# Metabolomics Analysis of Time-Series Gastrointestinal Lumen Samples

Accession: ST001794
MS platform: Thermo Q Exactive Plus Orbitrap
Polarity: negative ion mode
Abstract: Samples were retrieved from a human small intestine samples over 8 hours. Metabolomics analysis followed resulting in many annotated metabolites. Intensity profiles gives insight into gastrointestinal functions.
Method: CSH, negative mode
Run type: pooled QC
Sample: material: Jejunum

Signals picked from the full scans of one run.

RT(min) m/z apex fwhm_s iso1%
9.90 212.055 4.0e5 13 -
9.90 933.725 1.2e5 12 -
9.90 363.256 1.1e5 7 -
9.91 212.021 8.3e5 2 -
9.91 316.984 1.2e5 11 -
9.92 141.047 3.0e5 13 -
9.93 212.015 8.2e5 2 -
9.93 135.034 2.3e5 10 -
9.93 232.978 1.6e5 4 -
9.93 322.948 1.5e5 3 -
9.95 220.019 1.4e5 4 -
9.96 143.020 3.1e5 34 -
9.96 448.996 3.0e5 6 -
9.96 186.112 1.8e5 3 -
9.96 316.103 2.5e5 2 -
9.96 141.022 2.0e5 4 -
9.97 139.006 4.1e5 8 -
9.97 705.552 1.4e5 6 -
9.97 478.933 1.3e5 6 -
9.98 317.976 1.4e5 4 -
9.98 759.617 1.3e5 4 -
9.99 219.006 1.2e5 13 -
10.00 675.701 1.1e5 7 -
10.01 218.005 5.9e5 230 -
10.01 141.019 4.3e5 2 -
10.03 316.103 2.1e5 7 -
10.03 821.641 1.3e5 5 -
10.04 141.021 2.3e5 5 -
10.04 115.919 2.0e5 6 -
10.05 292.945 1.3e5 4 -
10.05 137.026 2.9e5 11 -
10.06 212.054 4.2e5 10 -
10.06 379.268 2.0e5 3 -
10.06 344.978 1.9e5 4 -
10.06 394.262 1.7e5 3 -
10.06 429.013 1.4e5 4 -
10.07 140.985 3.5e5 14 -
10.07 482.332 1.8e5 2 -
10.07 486.899 1.8e5 8 -
10.07 292.891 2.2e5 8 -
10.07 155.946 1.6e5 3 -
10.09 439.282 1.7e5 7 -
10.10 141.022 2.2e5 3 -
10.10 128.003 1.7e5 3 -
10.10 246.980 1.3e5 19 -
10.11 394.287 1.8e5 3 -
10.12 445.220 1.9e5 8 -
10.13 248.996 1.6e5 9 -
10.13 426.981 1.5e5 23 -
10.14 370.868 1.3e5 10 -
10.15 141.046 3.2e5 8 -
10.15 115.919 2.2e5 2 -
10.15 141.009 2.1e5 6 -
10.15 233.154 1.3e5 5 -
10.16 233.923 1.6e5 4 -
10.17 143.020 3.4e5 15 -
10.17 140.986 2.8e5 4 -
10.17 500.915 1.6e5 3 -
10.18 141.019 6.3e5 3 -
10.18 212.100 2.1e5 12 -
10.18 212.052 2.0e5 10 -
10.19 212.096 1.8e5 3 -
10.19 213.134 1.6e5 5 -
10.19 174.991 1.2e5 8 -
10.19 140.984 3.4e5 10 -
10.20 494.920 1.4e5 9 -
10.21 344.929 2.8e5 17 -
10.21 135.034 2.4e5 5 -
10.21 379.268 2.2e5 8 -
10.21 508.348 1.4e5 8 -
10.21 405.303 1.3e5 4 -
10.22 278.938 1.5e5 9 -
10.22 891.677 2.7e5 6 -
10.22 332.995 1.7e5 4 -
10.22 831.656 1.3e5 3 -
10.23 465.325 1.7e5 4 -
10.23 226.090 1.7e5 4 -
10.24 141.009 2.2e5 4 -
10.24 398.985 1.8e5 6 -
10.25 470.267 1.5e5 4 -
10.26 445.220 2.1e5 11 -
10.26 469.210 1.2e5 7 -
10.27 141.009 2.4e5 5 -
10.27 414.886 1.6e5 4 -
10.28 202.986 1.0e6 244 -
10.28 212.926 2.2e5 3 -
10.28 212.047 1.4e5 3 -
10.29 434.980 1.4e5 6 -
10.30 219.006 1.3e5 3 -
10.31 141.046 3.0e5 6 -
10.31 135.034 1.9e5 4 -
10.31 374.013 1.8e5 2 -
10.32 212.055 2.9e5 9 -
10.32 282.251 1.5e5 2 -
10.32 212.096 2.0e5 17 -
10.32 480.987 1.4e5 3 -
10.34 232.978 1.8e5 7 -
10.35 116.971 4.1e5 73 -
10.35 212.048 1.9e5 3 -
10.35 269.248 1.4e5 6 -
10.35 238.968 1.4e5 3 -
10.36 212.014 8.7e5 4 -
10.36 314.927 4.1e5 209 -
10.37 212.927 2.5e5 3 -
10.37 211.226 2.5e5 3 -
10.38 141.009 2.2e5 4 -
10.38 212.047 1.4e5 11 -
10.39 469.210 1.3e5 5 -
10.40 140.986 3.1e5 3 -
10.40 370.868 1.3e5 14 -
10.40 414.998 1.3e5 12 -
10.41 141.047 3.6e5 12 -
10.42 141.009 2.5e5 3 -
10.42 137.026 2.3e5 6 -
10.42 213.015 1.6e5 7 -
10.42 434.980 1.4e5 2 -
10.42 352.977 1.1e5 7 -
10.44 137.026 2.8e5 2 -
10.45 396.930 3.4e5 36 -
10.45 412.917 1.6e5 2 -
10.45 129.054 1.4e5 3 -
10.45 478.932 1.3e5 5 -
10.46 429.013 1.5e5 9 -
10.47 137.026 2.7e5 3 -
10.47 278.938 1.6e5 3 -
10.48 294.179 1.5e5 6 -
10.48 417.321 1.3e5 11 -
10.48 155.000 1.0e6 260 -
10.48 140.986 3.0e5 5 -
10.48 292.891 2.1e5 3 -
10.49 232.978 1.8e5 6 -
10.50 445.353 2.3e5 3 -
10.50 893.679 1.4e5 6 -
10.50 160.972 1.4e5 3 -
10.51 139.006 5.5e5 11 -
10.51 482.332 2.2e5 4 -
10.51 705.551 2.1e5 4 -
10.51 934.727 1.8e5 5 -
10.52 269.088 1.9e5 2 -
10.52 511.016 1.7e5 5 -
10.53 373.046 1.7e5 3 -
10.53 820.641 3.4e5 8 -
10.53 577.413 2.9e5 8 -
10.53 877.662 1.5e5 7 -
10.54 212.015 1.0e6 10 -
10.54 136.990 1.5e5 5 -
10.55 849.630 2.0e5 5 78
10.55 409.290 1.6e5 6 -
10.55 290.175 1.4e5 13 -
10.55 706.554 1.4e5 3 -
10.55 873.704 1.3e5 5 -
10.55 143.106 5.3e5 24 -
10.55 933.724 2.8e5 9 -
10.55 176.982 2.8e5 7 -
10.55 379.268 2.8e5 10 -
10.55 465.324 2.3e5 3 -
10.55 439.282 2.2e5 12 -
10.55 777.591 2.1e5 8 -
10.55 383.174 2.0e5 4 -
10.55 717.749 2.0e5 3 35
10.55 359.152 1.9e5 4 -
10.55 337.235 1.8e5 2 -
10.55 394.262 1.7e5 6 -
10.55 363.256 1.6e5 12 -
10.56 141.020 4.5e5 4 -
10.56 891.677 4.2e5 10 80
10.56 831.657 2.3e5 4 -
10.56 420.322 2.3e5 6 -
10.56 347.010 2.1e5 4 -
10.56 156.980 1.9e5 6 -
10.56 1001.805 1.6e5 6 -
10.56 620.463 1.6e5 10 -
10.56 274.181 1.6e5 4 -
10.56 226.054 1.2e5 5 -
10.57 394.287 2.5e5 3 -
10.57 450.314 2.2e5 8 -
10.57 300.009 2.1e5 4 -
10.57 486.899 1.7e5 4 -
10.57 404.896 1.6e5 3 -
10.58 212.021 8.5e5 8 -
10.58 426.932 2.7e5 33 -
10.58 211.226 2.2e5 3 -
10.58 212.927 2.2e5 4 -
10.58 409.244 2.1e5 7 -
10.58 212.047 1.3e5 5 -
10.58 254.960 7.1e5 211 -
10.58 143.106 5.2e5 6 -
10.58 141.009 3.1e5 16 -
10.58 523.000 2.0e5 3 -
10.59 137.026 2.7e5 7 -
10.59 370.243 1.5e5 4 -
10.59 256.956 1.5e5 3 -
10.59 494.919 1.4e5 6 -
10.60 233.154 1.2e5 6 -
10.61 212.096 2.2e5 4 -
10.61 217.038 1.9e5 9 -
10.61 269.248 1.4e5 6 -
10.61 212.104 1.2e5 4 -
10.62 212.058 5.4e5 11 -
10.62 118.028 2.3e5 21 -
